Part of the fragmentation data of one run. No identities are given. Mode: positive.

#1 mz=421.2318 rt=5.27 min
86.0970 8
125.0010 4
141.0885 4
146.9817 49
155.0124 6
184.0734 41
221.0567 8
321.1426 33
381.2674 5
421.2319 100

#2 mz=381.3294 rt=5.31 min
129.0478 17
131.0286 4
145.0428 18
146.0479 1
290.1926 1
347.2927 1
363.3245 6
364.3265 3
365.3042 4
381.3290 100

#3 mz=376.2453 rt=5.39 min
284.2387 4
330.2455 11
336.0813 4
336.1195 100
337.1229 15
376.2450 30

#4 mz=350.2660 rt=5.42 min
184.0735 6
304.2598 86
305.2636 21
350.2661 100

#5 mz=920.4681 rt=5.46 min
57.0706 4
81.0705 13
86.0964 39
95.0863 5
146.9817 100
161.8069 4
184.0756 5
484.5262 4
597.4969 17

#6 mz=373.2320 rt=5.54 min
90.9748 75
327.2262 100
328.2296 23
373.2326 24

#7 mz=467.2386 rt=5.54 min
174.9900 17
185.0106 25
189.0056 54
199.0262 18
203.0213 32
337.1676 19
339.1831 100
340.1849 24
341.1779 25
357.1939 15

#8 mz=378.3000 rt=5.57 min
57.0707 26
71.0863 26
73.0291 27
85.1018 18
89.0605 18
331.2656 18
332.2924 47
337.1237 100
338.1292 10
378.3007 60

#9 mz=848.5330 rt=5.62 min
67.0548 4
71.0736 4
81.0705 12
86.0965 54
95.0862 6
146.9817 100
184.0759 13
597.4911 10
598.4976 5
780.5679 4

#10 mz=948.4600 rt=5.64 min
67.0548 4
81.0705 4
86.0964 33
95.0862 9
146.9817 100
597.4846 15
721.4844 5
780.5634 8

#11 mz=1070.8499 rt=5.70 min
60.0815 9
86.0963 42
437.2832 29
438.2949 9
496.3583 100
497.3612 30

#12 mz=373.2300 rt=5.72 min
90.9765 99
327.2263 100
328.2000 5
328.2348 21

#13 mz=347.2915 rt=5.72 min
54.9148 3
80.8883 4
90.9768 4
95.0856 4
259.1405 4
302.2497 18
347.2918 100

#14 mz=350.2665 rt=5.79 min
57.0706 7
69.0705 5
81.0704 7
95.0864 13
109.1019 10
227.2038 5
304.2601 91
305.2683 23
311.1273 10
350.2670 100

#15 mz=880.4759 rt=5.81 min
58.0657 4
86.0970 11
102.0918 4
104.1069 52
184.0763 12
305.9791 100
306.9843 15

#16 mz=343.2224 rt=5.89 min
80.9483 5
89.0604 20
90.9774 23
107.9667 37
133.0872 7
141.0876 4
162.8589 4
299.1985 6
327.2012 7
343.2216 100

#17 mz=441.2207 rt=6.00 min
57.0706 6
59.0610 11
90.9765 100
148.9099 5
198.1429 5
327.2259 84
328.2332 10
373.2333 60
374.2365 16
394.4087 9

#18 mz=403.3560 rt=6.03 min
64.9781 6
90.9765 100
158.9639 92
226.9551 19
403.3543 41

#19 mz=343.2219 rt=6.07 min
89.0602 17
89.9162 4
90.9724 5
90.9764 32
107.9667 32
133.0872 7
172.9051 4
219.8877 5
299.1996 26
343.2222 100

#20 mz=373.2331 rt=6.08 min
90.9765 100
327.2262 94
328.2294 25
373.2340 24

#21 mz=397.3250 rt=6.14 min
57.0705 6
69.0449 6
90.9771 12
158.9659 6
162.9996 5
199.0757 8
218.2027 5
379.3132 100
380.3219 26
397.3263 64

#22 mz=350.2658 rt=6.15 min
71.0865 7
85.0293 11
90.9773 11
137.0315 6
151.0995 6
275.1621 7
300.2998 6
304.2664 100
305.2694 26
311.1279 11

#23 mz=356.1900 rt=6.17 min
73.0286 100
80.9486 32
89.0603 42
133.0875 30
177.1144 7
221.8858 7
268.8983 7
283.1795 36
315.1904 50
316.1985 9

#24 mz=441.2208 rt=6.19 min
59.0610 19
73.0290 10
89.0599 9
90.9764 100
158.9656 10
271.1580 6
327.2265 92
328.2356 22
373.2315 75
374.2419 26

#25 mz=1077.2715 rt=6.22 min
73.0470 26
91.0572 100
167.0576 30
285.0080 24
299.0657 25
301.0634 24
355.0693 27
356.0703 23
357.0679 36
361.0248 25

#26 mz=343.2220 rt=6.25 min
89.0602 18
90.9721 4
90.9775 22
105.0338 6
107.9678 40
133.0869 17
299.1992 21
327.2032 7
343.2216 100

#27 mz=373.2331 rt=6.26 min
90.9765 100
327.2262 91
328.2295 21
373.2357 27

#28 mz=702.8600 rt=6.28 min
90.9765 100
92.9693 5
158.9638 79
224.7507 5
226.9511 99
294.9416 9
362.9344 5
480.8584 5

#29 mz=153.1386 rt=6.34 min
88.0042 4
89.0019 5
97.0103 2
98.0072 4
100.0148 1
101.0112 1
111.0791 3
112.0192 2
112.0879 2
153.1385 100

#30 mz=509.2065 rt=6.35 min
73.0290 6
90.9765 100
104.8525 6
224.1154 6
246.2768 5
327.2264 75
328.2340 21
373.2323 74
374.2397 10
389.4774 6

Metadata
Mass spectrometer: Q Exactive
Preparation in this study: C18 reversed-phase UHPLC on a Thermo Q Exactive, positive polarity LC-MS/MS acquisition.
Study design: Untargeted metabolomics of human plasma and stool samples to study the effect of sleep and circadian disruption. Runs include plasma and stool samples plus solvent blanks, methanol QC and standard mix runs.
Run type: standard
Method: C18 RP-UHPLC, positive mode, Q Exactive
Project: ONR HumanStudy
Keywords: Sleep
Repository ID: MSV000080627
